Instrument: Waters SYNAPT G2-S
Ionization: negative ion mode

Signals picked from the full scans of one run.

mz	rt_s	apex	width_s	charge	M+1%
473.275	510	8.4e2	25	-	-
312.168	510	2.8e2	60	-	-
249.961	510	1.3e2	41	-	-
271.225	513	1.1e3	20	-	-
102.949	513	3.8e2	71	-	-
349.201	513	3.4e2	20	-	-
544.258	518	1.4e3	20	-	-
309.169	518	5.6e2	76	-	-
150.915	518	4.3e2	124	-	-
358.839	518	1.8e2	61	-	-
396.885	521	5.7e2	93	-	-
474.278	521	2.4e2	23	-	-
311.165	525	1.1e3	81	-	-
313.234	525	8.5e2	15	-	-
309.172	525	4.9e2	71	-	-
112.052	525	2.0e2	79	-	-
148.918	525	1.9e2	63	-	-
250.839	525	1.3e2	28	-	-
371.239	529	1.1e3	16	-	-
269.209	529	9.8e2	48	-	-
328.899	529	5.9e2	76	-	-
536.871	529	3.7e2	36	-	-
157.931	529	1.6e2	56	-	-
192.927	533	5.5e2	28	-	-
345.151	533	3.1e2	51	-	-
355.245	533	2.3e2	23	-	-
250.142	538	2.0e3	13	-	-
305.081	538	1.4e3	20	-	-
353.195	538	4.4e2	113	-	-
352.081	538	2.7e2	28	-	-
279.160	541	3.6e2	73	-	-
260.914	541	3.1e2	113	-	-
381.224	541	2.7e2	40	-	-
231.930	541	2.2e2	71	-	-
255.194	546	1.2e3	15	-	-
264.158	546	1.0e3	12	-	-
146.923	546	3.4e2	104	-	-
330.895	546	2.3e2	101	-	-
187.941	546	2.2e2	68	-	-
439.267	546	1.7e2	28	-	-
265.145	549	2.9e3	92	-	-
240.909	549	3.5e2	96	-	-
614.814	553	4.0e2	76	-	-
107.050	553	3.3e2	124	-	-
768.758	553	2.1e2	20	-	-
464.872	553	1.8e2	56	-	-
307.192	558	2.1e3	32	-	-
297.241	558	1.9e3	20	-	-
342.867	558	5.9e2	60	-	-
171.947	558	2.9e2	56	-	-
421.220	558	2.7e2	45	-	-
285.240	558	2.6e2	48	-	-
407.182	561	9.1e2	53	1	23
176.893	561	3.8e2	40	-	-
294.828	561	3.7e2	56	-	-
314.110	561	2.0e2	28	-	-
244.081	561	1.6e2	65	-	-
194.905	566	2.4e3	144	-	-
326.900	566	1.1e3	33	-	-
177.902	566	5.7e2	73	-	-
181.071	566	4.9e2	88	-	-
195.905	566	3.8e2	76	-	-
462.871	566	2.5e2	57	-	-
111.009	566	2.1e2	81	-	-
190.928	569	9.7e2	48	-	-
394.885	569	7.4e2	44	-	-
104.954	569	6.9e2	45	-	-
283.225	569	6.5e2	13	-	-
478.839	569	6.1e2	76	-	-
698.772	569	5.2e2	37	-	-
254.924	569	5.0e2	40	-	-
714.739	569	4.3e2	73	-	-
834.743	569	3.8e2	53	-	-
766.753	569	3.5e2	48	-	-
474.831	569	3.4e2	25	-	-
308.913	569	3.3e2	25	-	-
814.681	569	3.2e2	25	-	-
186.938	569	3.0e2	45	-	-
756.728	569	2.8e2	76	-	-
400.826	569	2.5e2	48	-	-
180.899	569	2.4e2	48	-	-
682.790	569	2.1e2	57	-	-
605.865	569	1.7e2	41	-	-
337.202	574	2.5e3	32	1	25
117.929	574	2.4e3	61	-	-
431.186	574	1.5e3	52	-	-
206.897	574	1.0e3	76	-	-
216.853	574	9.7e2	24	-	-
114.934	574	8.5e2	65	-	-
377.268	574	6.6e2	80	-	-
782.726	574	6.2e2	48	-	-
478.844	574	5.6e2	32	-	-
264.853	574	5.3e2	45	-	-
154.947	574	5.3e2	50	-	-
165.041	574	5.3e2	121	-	-
199.850	574	4.9e2	40	-	-
179.055	574	4.5e2	101	-	-
196.023	574	3.6e2	105	-	-
646.758	574	3.5e2	56	-	-
385.933	574	3.2e2	78	-	-
239.066	574	3.2e2	37	-	-
528.844	574	2.7e2	28	-	-
416.802	574	2.5e2	28	-	-
714.753	574	2.4e2	40	-	-
468.812	574	2.3e2	48	-	-
798.713	574	2.2e2	37	-	-
318.947	574	2.2e2	37	-	-
666.828	574	1.5e2	28	-	-
274.883	578	2.1e3	53	1	16
271.225	578	1.0e3	12	-	-
118.927	578	7.8e2	45	-	-
494.814	578	6.9e2	57	-	-
258.914	578	6.6e2	73	-	-
195.050	578	5.4e2	37	-	-
656.874	578	4.8e2	28	-	-
256.846	578	4.5e2	45	-	-
263.101	578	4.3e2	20	-	-
544.818	578	4.1e2	52	-	-
254.905	578	3.8e2	28	-	-
578.857	578	3.7e2	108	-	-
374.808	578	3.7e2	48	-	-
500.840	578	3.7e2	25	-	-
184.915	578	3.5e2	53	-	-
688.745	578	3.3e2	50	-	-
286.861	578	3.2e2	28	-	-
764.746	578	3.1e2	85	-	-
738.750	578	2.5e2	65	-	-
606.859	578	2.5e2	68	-	-
552.770	578	2.3e2	20	-	-
102.957	581	1.8e3	165	-	-
353.138	581	1.1e3	12	-	-
442.888	581	6.4e2	57	-	-
546.825	581	4.4e2	48	-	-
433.182	581	3.9e2	72	-	-
307.156	581	3.7e2	24	-	-
332.842	581	3.7e2	37	-	-
191.056	581	3.3e2	60	-	-
664.816	581	3.1e2	40	-	-
138.911	581	2.9e2	68	-	-
322.794	581	2.8e2	52	-	-
772.696	581	2.5e2	76	-	-
142.996	581	2.5e2	32	-	-
236.840	581	2.3e2	40	-	-
228.901	581	2.2e2	60	-	-
303.197	581	1.9e2	28	-	-
784.733	581	1.7e2	28	-	-
145.050	581	1.6e2	53	-	-
341.139	586	3.1e3	17	-	-
410.856	586	8.5e2	60	-	-
222.839	586	7.9e2	40	-	-
426.827	586	5.9e2	37	-	-
187.097	586	3.5e2	88	-	-
176.895	586	3.1e2	181	-	-
191.019	586	2.6e2	73	-	-
223.839	586	2.5e2	73	-	-
165.005	586	2.3e2	45	-	-
748.698	586	2.0e2	24	-	-
696.771	586	1.9e2	48	-	-
238.834	589	1.2e3	56	-	-
342.869	589	1.2e3	65	1	25
358.842	589	7.4e2	72	-	-
542.824	589	5.1e2	49	-	-
100.926	589	3.5e2	181	-	-
239.834	589	3.4e2	53	-	-
788.676	589	3.2e2	48	-	-
830.651	589	2.5e2	76	-	-
724.862	589	2.5e2	60	-	-
558.790	589	2.2e2	21	-	-
720.684	589	1.8e2	45	-	-
200.858	594	1.4e3	68	-	-
432.189	594	7.0e2	52	-	-
662.817	594	6.0e2	61	-	-
562.798	594	5.0e2	69	-	-
798.703	594	4.6e2	48	-	-
102.932	594	4.5e2	93	-	-
442.800	594	4.1e2	56	-	-
730.716	594	4.1e2	40	-	-
444.886	594	3.4e2	45	-	-
243.062	594	2.9e2	65	-	-
826.798	594	2.5e2	41	-	-
207.898	594	2.4e2	37	-	-
774.779	594	2.3e2	56	-	-
260.911	594	1.6e2	25	-	-
298.884	594	1.5e2	73	-	-
510.787	598	4.5e2	93	-	-
746.689	598	3.6e2	28	-	-
328.807	598	3.0e2	80	-	-
181.975	598	2.5e2	49	-	-
678.703	598	2.3e2	33	-	-
840.688	598	2.2e2	73	-	-
118.932	598	1.4e2	28	-	-
306.821	602	7.7e2	69	-	-
290.856	602	5.8e2	76	-	-
312.833	602	5.5e2	40	-	-
808.816	602	4.8e2	68	-	-
201.858	602	4.3e2	65	-	-
237.943	602	4.0e2	140	-	-
680.788	602	3.6e2	81	-	-
332.839	602	2.7e2	36	-	-
766.761	602	2.6e2	28	-	-
732.805	602	2.6e2	36	-	-
418.874	602	2.5e2	20	-	-
379.264	602	2.4e2	68	-	-
716.746	602	2.1e2	45	-	-
224.998	602	2.1e2	28	-	-
128.928	606	8.5e2	144	-	-
272.882	606	4.6e2	60	-	-
280.895	606	4.1e2	81	-	-
209.078	606	3.1e2	65	-	-
238.813	606	2.5e2	33	-	-
198.864	606	2.2e2	60	-	-
381.169	609	3.1e3	20	-	-
298.153	609	6.0e2	36	-	-
652.772	609	5.3e2	20	-	-
383.182	609	4.7e2	36	-	-
365.136	609	2.9e2	40	-	-
244.974	609	2.7e2	132	-	-
194.044	609	2.7e2	76	-	-
602.776	609	1.9e2	20	-	-
726.706	609	1.7e2	40	-	-
178.050	614	1.6e3	250	-	-
333.131	614	1.3e3	28	-	-
840.761	614	6.0e2	85	-	-
145.923	614	5.7e2	64	-	-
578.770	614	5.3e2	76	-	-
236.959	614	4.0e2	69	-	-
142.928	614	3.5e2	64	-	-
512.869	614	2.5e2	68	-	-
712.740	614	2.5e2	48	-	-
296.886	614	2.1e2	64	-	-
294.179	614	2.1e2	68	-	-
220.952	618	3.3e2	76	-	-
698.766	618	3.3e2	48	-	-
766.746	618	3.1e2	43	-	-
712.732	618	3.1e2	36	-	-
376.898	618	3.0e2	141	-	-
537.874	618	1.9e2	40	-	-
297.150	622	2.9e3	53	-	-
101.934	622	9.4e2	212	-	-
212.909	622	7.0e2	96	-	-
474.831	622	3.9e2	40	-	-
295.155	622	3.2e2	35	-	-
406.846	622	3.1e2	76	-	-
374.813	622	2.7e2	56	-	-
369.168	626	9.8e2	20	-	-
832.731	626	3.2e2	85	-	-
132.900	626	2.7e2	79	-	-
334.135	626	2.3e2	21	-	-
444.884	626	2.0e2	68	-	-
246.036	631	4.5e2	241	-	-
141.924	631	4.1e2	92	-	-
820.688	631	3.2e2	61	-	-
798.792	631	2.6e2	73	-	-
842.766	631	2.3e2	104	-	-
600.764	631	2.2e2	40	-	-
173.081	631	2.2e2	64	-	-
340.860	631	2.2e2	43	-	-
574.769	631	2.1e2	32	-	-
434.849	631	1.9e2	28	-	-
263.959	631	1.8e2	48	-	-
492.808	631	1.8e2	48	-	-
232.922	631	1.7e2	32	-	-
386.930	631	1.7e2	28	-	-
828.738	631	1.3e2	61	-	-
788.748	634	7.8e2	68	-	-
334.913	634	4.1e2	12	-	-
690.818	634	3.3e2	53	-	-
738.728	634	2.6e2	48	-	-
732.792	634	2.3e2	28	-	-
278.968	634	2.0e2	99	-	-
646.751	634	1.8e2	56	-	-
686.731	634	1.7e2	25	-	-
584.795	637	5.9e2	40	-	-
830.733	637	5.6e2	104	-	-
762.749	637	5.4e2	108	-	-
790.755	637	3.2e2	84	-	-
290.858	637	3.2e2	56	-	-
705.800	637	2.9e2	61	-	-
578.775	637	2.3e2	43	-	-
296.868	637	2.2e2	33	-	-
197.963	637	1.9e2	36	-	-
272.882	637	1.8e2	20	-	-
168.987	637	1.6e2	36	-	-
233.971	642	2.7e2	76	-	-
836.671	642	2.5e2	63	-	-
596.829	642	2.4e2	108	-	-
364.855	642	2.4e2	64	-	-
353.194	642	1.7e2	36	-	-
774.783	650	3.6e2	31	-	-
772.699	650	2.8e2	40	-	-
238.812	650	1.9e2	41	-	-
836.756	650	1.6e2	40	-	-
831.729	654	1.6e2	36	-	-
626.782	659	4.8e2	81	-	-
848.703	659	3.4e2	36	-	-
800.703	659	2.6e2	53	-	-
808.729	659	2.5e2	40	1	63
516.814	659	2.4e2	40	-	-
826.792	659	2.3e2	56	-	-
376.902	659	2.1e2	36	-	-
642.757	662	4.0e2	20	-	-
137.024	662	3.9e2	44	-	-
612.797	662	2.2e2	36	-	-
600.756	662	1.4e2	28	-	-
664.812	665	2.0e2	36	-	-
833.735	665	1.3e2	20	-	-
638.797	670	2.3e2	44	-	-
773.775	670	2.2e2	36	-	-
364.859	674	4.1e2	44	-	-
385.934	674	3.3e2	48	-	-
128.035	674	3.1e2	145	-	-
342.870	674	2.7e2	33	-	-
728.706	674	1.9e2	56	-	-
168.028	674	1.4e2	36	-	-
580.898	674	1.4e2	36	-	-
500.837	678	8.8e2	16	-	-
834.729	678	2.6e2	36	-	-
448.819	678	2.3e2	41	-	-
144.045	678	2.0e2	189	-	-
766.742	678	1.6e2	59	-	-
532.789	678	1.5e2	56	-	-
129.929	678	1.3e2	28	-	-
516.806	682	3.1e2	56	-	-
489.268	682	2.7e2	40	-	-
107.050	682	2.5e2	40	-	-
312.833	682	2.5e2	28	-	-
448.832	682	2.5e2	61	-	-
836.734	682	2.3e2	40	-	-
264.965	682	1.7e2	56	-	-
802.706	682	1.2e2	36	-	-
848.706	687	4.5e2	43	-	-
832.734	687	4.0e2	56	-	-
350.889	687	3.6e2	81	-	-
808.820	687	3.4e2	100	-	-
724.854	687	3.2e2	59	-	-
181.975	687	2.5e2	64	-	-
644.750	687	2.5e2	72	-	-
560.788	687	2.4e2	76	-	-
816.762	687	2.2e2	72	-	-
376.942	687	1.5e2	36	-	-
584.797	690	4.9e2	53	-	-
265.948	690	3.2e2	31	-	-
553.849	690	3.2e2	44	-	-
185.005	690	2.0e2	28	-	-
827.759	690	1.7e2	28	-	-
730.718	690	1.5e2	25	-	-
807.773	690	1.3e2	41	-	-
134.060	693	3.6e2	132	-	-
730.792	693	2.7e2	25	-	-
796.696	693	2.4e2	48	-	-
225.954	693	1.8e2	44	-	-
824.762	693	1.7e2	28	-	-
673.853	693	1.6e2	41	-	-
381.226	698	9.7e2	36	1	20
141.925	698	3.4e2	44	-	-
348.878	698	2.5e2	28	-	-
773.786	698	2.0e2	25	-	-
804.724	702	8.3e2	53	-	-
789.753	702	3.4e2	116	-	-
360.969	702	2.8e2	180	-	-
834.738	702	2.4e2	44	-	-
254.924	702	2.1e2	33	-	-
596.830	702	1.9e2	20	-	-
151.011	702	1.8e2	28	-	-
181.001	702	1.6e2	81	-	-
233.969	706	3.0e2	100	-	-
179.053	706	2.8e2	33	-	-
780.767	706	2.8e2	68	-	-
512.913	706	2.4e2	35	-	-
137.892	706	2.0e2	64	-	-
752.701	706	2.0e2	28	-	-
434.853	706	1.8e2	40	-	-
793.744	706	1.4e2	16	-	-
296.884	706	1.2e2	21	-	-
406.847	710	5.3e2	28	-	-
390.876	710	5.1e2	36	-	-
830.719	710	2.2e2	31	-	-
194.045	710	2.1e2	64	-	-
180.923	710	2.1e2	36	-	-
263.958	710	1.4e2	25	-	-
773.774	715	3.4e2	20	-	-
470.883	715	2.0e2	31	-	-
521.906	715	1.6e2	28	-	-
324.886	718	4.0e2	56	-	-
722.763	718	3.9e2	59	-	-
318.948	718	2.7e2	92	-	-
574.766	718	2.7e2	71	-	-
534.786	718	2.3e2	40	-	-
224.995	718	2.1e2	31	-	-
782.723	718	2.0e2	40	-	-
814.765	721	4.1e2	36	-	-
569.827	721	2.7e2	76	-	-
422.820	721	2.4e2	33	-	-
835.746	721	2.4e2	40	-	-
673.847	721	2.0e2	16	-	-
190.928	721	1.9e2	48	-	-
764.791	721	1.5e2	40	-	-
213.014	726	9.2e2	64	-	-
157.011	726	8.4e2	157	-	-
570.817	726	4.4e2	89	-	-
